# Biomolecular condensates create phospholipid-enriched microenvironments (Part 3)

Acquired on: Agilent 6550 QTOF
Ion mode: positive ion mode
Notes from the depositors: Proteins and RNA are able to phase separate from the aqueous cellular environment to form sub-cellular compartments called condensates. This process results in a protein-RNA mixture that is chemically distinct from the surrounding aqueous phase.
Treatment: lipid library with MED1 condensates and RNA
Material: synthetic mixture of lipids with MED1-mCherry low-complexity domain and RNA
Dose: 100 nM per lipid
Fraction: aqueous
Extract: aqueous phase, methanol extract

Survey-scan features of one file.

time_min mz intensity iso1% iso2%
26.01 299.157 3.3e4 - -
26.01 107.044 3.2e4 - -
26.01 138.087 2.7e4 - -
26.01 213.143 2.5e4 - -
26.01 213.180 2.2e4 - -
26.01 199.164 1.9e4 - -
26.01 155.101 1.9e4 - -
26.01 239.193 1.5e4 - -
26.01 123.075 1.3e4 - -
26.01 198.152 1.1e4 - -
26.01 97.060 9.0e3 - -
26.01 191.137 8.8e3 - -
26.01 285.129 7.3e3 - -
26.03 267.189 2.1e4 - -
26.03 283.260 1.4e4 - -
26.03 242.170 1.3e4 - -
26.03 143.101 9.8e3 - -
26.03 207.133 9.3e3 - -
26.03 305.262 8.6e3 - -
26.03 274.198 8.6e3 - -
26.03 317.078 7.9e3 - -
26.03 150.021 7.5e3 - -
26.05 268.162 9.6e3 - -
26.06 227.154 2.8e4 - -
26.06 241.211 2.6e4 - -
26.06 163.070 2.3e4 - -
26.06 303.195 2.1e4 - -
26.06 133.045 1.1e4 - -
26.06 205.114 9.7e3 - -
26.06 327.074 9.1e3 - -
26.06 183.132 9.1e3 - -
26.08 187.091 2.1e4 - -
26.08 210.116 1.5e4 - -
26.08 181.154 1.3e4 - -
26.08 121.048 1.3e4 - -
26.08 268.157 8.7e3 - -
26.08 185.112 8.1e3 - -
26.08 139.107 7.6e3 - -
26.10 217.159 9.6e3 - -
26.10 181.086 9.1e3 - -
